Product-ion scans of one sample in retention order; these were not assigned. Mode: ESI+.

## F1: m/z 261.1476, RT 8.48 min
strong (>30%): 98.9757 160.0352 201.0651 99.9775 158.9983
medium (5-30%): 140.0036 226.1837 141.0029 226.1122 141.0476 159.0289 203.1239 201.0232 159.9965

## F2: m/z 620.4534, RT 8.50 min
strong (>30%): 620.4520 415.3594
medium (5-30%): 151.0746 555.2664 525.2127 602.5999 205.1235 191.1004 533.3416 603.5621 537.2640 204.0936
weak (<5%): 177.0946 219.1431

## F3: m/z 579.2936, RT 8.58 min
strong (>30%): 301.1410
medium (5-30%): 579.2936

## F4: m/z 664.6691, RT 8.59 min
strong (>30%): 646.6376 608.3909 552.3336 629.5418
medium (5-30%): 496.2719 279.2862 628.6353 278.2831 440.2066 495.2628 647.6581 59.0628 439.2013 280.2831

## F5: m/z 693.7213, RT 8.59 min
strong (>30%): 693.7140 658.5804 579.5348 415.2646 414.2689 413.2630
medium (5-30%): 88.1120 302.1493 301.1360 630.6133 337.2715 395.3532 578.5148 691.4052

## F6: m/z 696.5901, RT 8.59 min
strong (>30%): 369.3522 581.5397
medium (5-30%): 381.3134 679.4467 579.5411 679.5791 629.5920 679.6116 661.5646 363.3128 293.2138 678.6450 661.6563 679.5338

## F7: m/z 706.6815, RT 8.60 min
strong (>30%): 706.6800
medium (5-30%): 409.3331 411.3484 407.3144 601.5243 59.0628 689.5800 573.4933 433.3290 671.5679
weak (<5%): 333.2770 489.3919 461.3609 519.4397

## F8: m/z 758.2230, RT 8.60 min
strong (>30%): 758.2221
medium (5-30%): 281.0514 503.1052 429.0902 341.0182 355.0708
weak (<5%): 184.0734 415.0375 221.0827 147.0658 207.0319 326.9648 295.1055 267.0027

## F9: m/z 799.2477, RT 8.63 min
strong (>30%): 799.2473 391.2899
medium (5-30%): 392.2795 184.0700 521.4485 659.5943 149.0194 659.6279 781.7102 392.2970 517.4221 599.4924 739.5508 59.0624

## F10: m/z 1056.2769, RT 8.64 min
strong (>30%): 1056.2777
medium (5-30%): 371.1032 355.0680 445.1191 429.0869
weak (<5%): 341.0206 281.0500 503.1166 267.0015 603.5291 519.1496 603.5500 996.5339 605.5557

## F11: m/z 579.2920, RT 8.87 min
strong (>30%): 301.1416
medium (5-30%): 579.2963

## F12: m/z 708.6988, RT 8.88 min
strong (>30%): 708.6929
medium (5-30%): 411.3460 59.0634 575.5052 435.3461 409.3317 632.6327 491.4103 463.3781 547.4708 519.4401
weak (<5%): 603.5350 437.3633 650.6453

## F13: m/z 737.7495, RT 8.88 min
strong (>30%): 737.7477 88.1135
medium (5-30%): 632.6324 650.6415
weak (<5%): 264.2705 614.6234 702.5782 735.3812

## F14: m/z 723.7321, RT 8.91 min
strong (>30%): 723.7360 632.6362
medium (5-30%): 650.6414 264.2696 663.4417 706.5157 663.4726 369.3516 74.0974 370.3521 607.3909 706.4856 614.6187 608.5694

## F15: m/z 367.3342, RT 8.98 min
strong (>30%): 88.1132 89.1159
medium (5-30%): 367.3365
weak (<5%): 322.3141

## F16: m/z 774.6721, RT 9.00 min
strong (>30%): 774.6661
medium (5-30%): 88.1135
weak (<5%): 715.4697 756.5626 501.3549 414.2686 184.0712 756.7471 549.4925 757.6073 739.6682 413.2661 689.6155 557.4470

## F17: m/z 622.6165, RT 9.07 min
strong (>30%): 604.6346 268.2989 321.2760
medium (5-30%): 354.3728 325.3095 605.6147 286.3110 282.3157 338.3432 311.2962
weak (<5%): 340.3570 254.2876 605.5402 573.5593

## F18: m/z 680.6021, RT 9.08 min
strong (>30%): 369.3506 663.4540
medium (5-30%): 645.5626 607.3901 551.3277 495.2677 367.3353
weak (<5%): 243.2101 439.2027 662.6584 277.2145 161.1299 664.4651

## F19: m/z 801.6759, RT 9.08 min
strong (>30%): 801.6722
medium (5-30%): 219.1722
weak (<5%): 184.0723 59.0626 88.1129 783.7136 392.2921 741.5153 783.5688 393.2958 784.5056 391.2795 576.5039 716.5960

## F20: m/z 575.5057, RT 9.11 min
strong (>30%): 575.5035 279.1581 280.1634 149.0226
medium (5-30%): 205.0864 206.0898 150.0257
weak (<5%): 296.1844 297.1911 573.6642 515.1786

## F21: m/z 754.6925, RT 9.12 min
strong (>30%): 754.6855
medium (5-30%): 88.1117 551.5046 523.4728
weak (<5%): 495.4403 369.3547 648.5583 481.3886 688.5757 719.6187 736.6200 737.6886 736.6611 552.5193

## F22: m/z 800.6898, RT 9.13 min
strong (>30%): 800.6877
medium (5-30%): 782.7172 88.1125 715.5737
weak (<5%): 391.2901 715.6133 392.2858 393.2937 782.7515 718.6315 263.2543 184.0769 562.4277 262.2503

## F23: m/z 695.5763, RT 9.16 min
strong (>30%): 695.5857
medium (5-30%): 580.5380 369.3502 327.2470
weak (<5%): 309.2384 367.3315 161.1323 287.2744 147.1178 678.6307 243.2092 135.1172 678.5281 233.2247

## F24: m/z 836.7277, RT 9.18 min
strong (>30%): 836.7242
medium (5-30%): 563.4682 523.4691 591.4941 537.4525 819.7022 549.4861
weak (<5%): 577.5170 565.4819 517.4238 491.4113 521.4579 515.4049 597.4929

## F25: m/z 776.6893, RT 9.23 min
strong (>30%): 776.6875
medium (5-30%): 88.1126 640.6260 577.5228
weak (<5%): 675.6614 759.7285 716.5856 477.3750 549.4865 119.0285 503.3798 479.4102 680.6145 716.5415

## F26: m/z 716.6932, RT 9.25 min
strong (>30%): 716.6922
medium (5-30%): 59.0628
weak (<5%): 698.6378 699.6072 714.4072 356.9733 369.3527 609.2626

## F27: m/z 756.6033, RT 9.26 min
strong (>30%): 756.6069 696.5853
medium (5-30%): 337.2419
weak (<5%): 397.2906 687.5747 636.5353 688.5800 525.4799 416.3055

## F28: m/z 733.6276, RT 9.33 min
strong (>30%): 733.6241
medium (5-30%): 370.3562 369.3498 698.6083 715.6207
weak (<5%): 69.0463 673.6884 715.6855 616.1866 184.0711 365.2110 716.6082 367.3418 337.2803

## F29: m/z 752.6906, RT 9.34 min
strong (>30%): 88.1125
medium (5-30%): 454.3936 369.3570 563.4907 455.4017 717.7002 577.5146 453.3939 452.3783 493.4252 492.4116 703.6565 735.6385 699.7010

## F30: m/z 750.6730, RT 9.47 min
strong (>30%): 750.6689
medium (5-30%): 549.4878 88.1134 477.3960
weak (<5%): 479.4114 453.3966 451.3757 563.4999 493.4264 505.4294 521.4573 575.5056 577.5211 491.4160

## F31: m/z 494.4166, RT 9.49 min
strong (>30%): 476.2282 494.4219 102.1273
medium (5-30%): 103.1295 309.2463 413.2529 477.1692 343.2373 325.2305 293.1884 277.2126
weak (<5%): 149.0169 340.3690 88.1121

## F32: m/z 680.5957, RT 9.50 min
strong (>30%): 663.4509
medium (5-30%): 607.3910 369.3508 551.3256 495.2631 663.5795 295.2271
weak (<5%): 439.2011

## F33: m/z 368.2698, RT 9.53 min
strong (>30%): 88.1128 89.1157 368.2692
medium (5-30%): 323.3125 90.1151
weak (<5%): 351.1957 199.9688

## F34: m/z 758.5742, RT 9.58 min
strong (>30%): 758.5715
medium (5-30%): 184.0712
weak (<5%): 264.2713 502.5031 236.2362 756.1750

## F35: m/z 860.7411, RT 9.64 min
strong (>30%): 860.7400 549.4885
medium (5-30%): 575.5026 843.7079 601.5175 577.5208
weak (<5%): 573.4911 88.1126 603.5367 547.4727 587.4684

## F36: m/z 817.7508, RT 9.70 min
strong (>30%): 520.4438 522.4597 600.5070 800.6854 519.4402 521.4562 518.4285 572.4748 546.4594 599.5035 574.4907
medium (5-30%): 544.4436 602.5208 517.4250

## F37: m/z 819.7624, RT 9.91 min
strong (>30%): 522.4594 602.5232 546.4608 521.4565 520.4448 574.4916 548.4760 576.5070 802.7033 519.4417 545.4575 524.4763 601.5199
medium (5-30%): 573.4882

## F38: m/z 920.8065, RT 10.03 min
strong (>30%): 575.5021 599.5019 601.5170 903.7425 623.5018 621.4871 625.5170
medium (5-30%): 647.5017 573.4863 649.5168 337.2729 339.2880 311.2378 885.7289

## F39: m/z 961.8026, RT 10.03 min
strong (>30%): 961.7950
medium (5-30%): 876.7094 901.7271
weak (<5%): 903.7372 59.0624 601.5175 599.5067 926.7937 944.8238 944.7557 623.5057 903.6858 575.5121 926.8245

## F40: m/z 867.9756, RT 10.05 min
strong (>30%): 523.4744 88.1136 595.4775 580.5366 578.5236
medium (5-30%): 851.7162 549.4883 579.5328 623.5007 233.1916 547.4717 573.4835 571.4694 597.4792

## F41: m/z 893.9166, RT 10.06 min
strong (>30%): 549.4858
medium (5-30%): 621.4860 877.7390 575.5036 623.5051 858.7124 876.7631 828.6536 547.4762 606.5501 573.4958 595.4792 88.1137 597.4955

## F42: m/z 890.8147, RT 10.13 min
strong (>30%): 890.8080
medium (5-30%): 577.5201 88.1130 579.5349 603.5320 575.5028 873.7490
weak (<5%): 617.5098 605.5517 591.4963 59.0618 887.9809 578.5233 589.4810

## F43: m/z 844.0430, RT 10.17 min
strong (>30%): 577.5273 547.4684 827.7182 549.4886 599.5101 545.4565 605.5436 575.5042 827.6910 543.4288 571.4834 573.4647 547.4921
medium (5-30%): 523.4743

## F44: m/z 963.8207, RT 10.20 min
strong (>30%): 963.8129
medium (5-30%): 878.7283
weak (<5%): 59.0631 903.7142 903.7376 946.8007 601.5168 877.7289 928.8687

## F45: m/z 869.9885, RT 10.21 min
strong (>30%): 597.4854 551.5018 853.7325 575.5032 549.4874 603.5343 523.4721 573.4894
medium (5-30%): 599.5166 571.4661 577.5216 601.5062 313.2715 233.1894

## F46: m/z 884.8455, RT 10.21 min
strong (>30%): 866.8345 563.5058
medium (5-30%): 867.7439 611.5029 586.5935 625.5177 587.5023 599.5049 585.4877 589.5167 264.2681 575.5079 597.4836 287.2370

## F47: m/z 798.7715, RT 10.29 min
strong (>30%): 525.4792 524.4766 553.5112 552.5079
medium (5-30%): 523.4728 496.4431 581.5427 497.4484 551.5027 580.5384
weak (<5%): 495.4421

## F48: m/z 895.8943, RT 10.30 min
strong (>30%): 88.1130 551.5004 578.5198 623.5046 577.5214 89.1161 599.4969
medium (5-30%): 827.7003 575.4991 827.7291 878.7094 879.7366 853.7392 597.4999

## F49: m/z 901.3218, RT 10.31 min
strong (>30%): 884.7711 579.5263 578.5214 601.5125 602.5176 603.5269 901.3148 604.5328 580.5303 627.5283 600.5068 577.5141 628.5307
medium (5-30%): 605.5400

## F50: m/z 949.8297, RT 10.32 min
strong (>30%): 604.5394 603.5367 932.7806 650.5229
medium (5-30%): 628.5389 602.5221 649.5214 648.5062 652.5388 627.5319 601.5182 626.5206 651.5370 647.5051

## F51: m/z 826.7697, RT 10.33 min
strong (>30%): 826.7675
medium (5-30%): 552.4976 553.5059 551.4953 526.4785 580.5273 525.4734 581.5337 579.5295 527.4824 550.4941
weak (<5%): 524.4681 555.5203 554.5089

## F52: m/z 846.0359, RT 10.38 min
strong (>30%): 573.4895 549.4969 575.5085 547.4652 546.5626 601.5464 548.4828 547.4949
medium (5-30%): 829.7279 548.4616 601.5115 758.5522 829.7814 758.6046

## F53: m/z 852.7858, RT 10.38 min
strong (>30%): 852.7837
medium (5-30%): 578.5142 579.5178 577.5067 553.5074 552.4976 554.5112 551.4991
weak (<5%): 555.5214 576.5084 580.5269 550.4881 606.5554 581.5295

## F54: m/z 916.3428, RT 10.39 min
strong (>30%): 916.3397 611.8784 612.8853 613.8914
medium (5-30%): 610.8727
weak (<5%): 614.8950 59.0630

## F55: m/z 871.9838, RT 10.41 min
strong (>30%): 575.5017 599.5034
medium (5-30%): 573.4833 601.5208 855.7437 577.5171 598.4919 854.7356 551.4963
weak (<5%): 550.4973 574.4908 263.2383 571.4680 855.6685

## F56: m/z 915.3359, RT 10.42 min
strong (>30%): 915.3347 611.8807 610.8744 612.8867
medium (5-30%): 613.8927 609.8680
weak (<5%): 59.0629 614.8909 897.8790

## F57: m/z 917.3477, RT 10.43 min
strong (>30%): 917.3462 612.8856 613.8929
medium (5-30%): 611.8814 614.8972

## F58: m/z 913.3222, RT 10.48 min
strong (>30%): 895.8657 913.3232 592.5378 591.5336
medium (5-30%): 896.7798 609.8640 610.8730 608.8622 626.5228 614.5229 615.6235 264.2686 894.8691 611.8793

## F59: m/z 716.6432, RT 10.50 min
strong (>30%): 370.3543 371.3572 369.3505
weak (<5%): 699.5919 395.3672 244.2149

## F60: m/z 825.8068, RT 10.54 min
strong (>30%): 552.5078 551.5051
medium (5-30%): 524.4766 580.5402 523.4743 579.5354

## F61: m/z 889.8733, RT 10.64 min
strong (>30%): 591.5347 603.5356
medium (5-30%): 590.5227 589.5152 617.5515 604.5370 577.5191 871.8627
weak (<5%): 592.5372 605.5533 873.7926 593.5495 633.6423 616.5383

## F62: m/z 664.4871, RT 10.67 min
strong (>30%): 369.3525
medium (5-30%): 552.3397 495.2657 629.5240 608.4175 629.5647
weak (<5%): 647.5423 496.2971 367.3418 551.3311 647.5822 647.6721 608.3732 608.3992

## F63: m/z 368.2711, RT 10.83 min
strong (>30%): 88.1122 89.1159
medium (5-30%): 351.2405 90.1179
weak (<5%): 266.9825 259.2513 147.1156 102.0986 102.1259 135.1203 332.9474

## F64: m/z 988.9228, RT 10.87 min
strong (>30%): 988.9135
medium (5-30%): 102.1279
weak (<5%): 88.1133 641.5812 643.5845 649.5047 971.7360 971.8716 953.9543 970.9308 871.7692 970.8744 579.5383 872.7708

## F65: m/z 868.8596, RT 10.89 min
strong (>30%): 581.5414 580.5383 579.5352

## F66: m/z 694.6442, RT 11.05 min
strong (>30%): 579.5356 369.3523
medium (5-30%): 694.6487
weak (<5%): 397.3842

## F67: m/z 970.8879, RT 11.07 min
strong (>30%): 970.8797
medium (5-30%): 673.6124 671.5995 953.8569 599.5056 601.5237
weak (<5%): 697.6116 912.8030 603.5417 675.6074 602.5341 575.5082 699.6299 675.6611

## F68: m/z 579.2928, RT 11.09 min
strong (>30%): 301.1412
medium (5-30%): 579.2947

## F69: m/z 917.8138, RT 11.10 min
strong (>30%): 917.8060
medium (5-30%): 613.8930
weak (<5%): 900.9111 59.0621 618.5630 612.8898 827.6732 822.4943 857.7051 857.7482 882.5857 645.6019 577.5248 899.7706

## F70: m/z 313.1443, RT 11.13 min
strong (>30%): 149.0214 91.0550 313.1457
medium (5-30%): 205.0850 269.0379 296.1971 253.0302 222.1252 105.0295
weak (<5%): 229.1507 253.2234 57.0747 269.0544 102.1296

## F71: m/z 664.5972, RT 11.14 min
strong (>30%): 369.3550 664.6009 629.5331 496.2686
medium (5-30%): 608.4011 552.3433 647.5380 647.5626 608.3749 495.2793 377.2464 647.7155 647.6857 439.2099

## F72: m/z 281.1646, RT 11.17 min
strong (>30%): 151.0276 150.0258 149.0224
medium (5-30%): 281.1680 207.0921 206.0873
weak (<5%): 122.0315 121.0278 123.0334 205.0863

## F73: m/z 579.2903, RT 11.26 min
strong (>30%): 301.1411
medium (5-30%): 579.2921

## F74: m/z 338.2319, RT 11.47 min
strong (>30%): 59.0619
medium (5-30%): 60.0823 149.0235 60.0665 279.1517 321.3162 279.1068 88.1120 255.1508
weak (<5%): 321.2968 320.2263 279.0632 236.1301 205.0854

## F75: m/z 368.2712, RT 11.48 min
strong (>30%): 88.1127 368.2698 89.1155
medium (5-30%): 90.1184
weak (<5%): 199.9668 351.2306

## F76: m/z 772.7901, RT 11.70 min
strong (>30%): 772.7894 755.7636 475.5229
medium (5-30%): 492.5459
weak (<5%): 279.2304 413.2664 571.6265 298.2727 643.6182 97.1024 125.1316 503.4893 111.1175 447.4052

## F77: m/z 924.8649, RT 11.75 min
strong (>30%): 651.6080
medium (5-30%): 369.3505 625.5916 603.5331 907.7791 625.5208 865.5623
weak (<5%): 627.5344 577.5106 370.3560 651.5251 864.8620 601.5153

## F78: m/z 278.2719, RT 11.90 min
strong (>30%): 149.0227
medium (5-30%): 205.0851 158.0116
weak (<5%): 121.0277 98.9751

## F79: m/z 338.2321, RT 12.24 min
strong (>30%): 59.0626 60.0825
medium (5-30%): 60.0651 149.0225 321.3109 279.1589 303.3037 88.1124
weak (<5%): 256.2625 205.0843 255.1441 321.1967

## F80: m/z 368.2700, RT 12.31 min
strong (>30%): 88.1124 368.2670 89.1156
medium (5-30%): 90.1204
weak (<5%): 266.9808 199.9632 323.3091 102.1286

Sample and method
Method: QTOF positive mode
Run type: pooled QC
Study: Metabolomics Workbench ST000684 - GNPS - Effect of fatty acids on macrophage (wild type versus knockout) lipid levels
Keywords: Metabolomics Workbench, ST000684, MS analysis
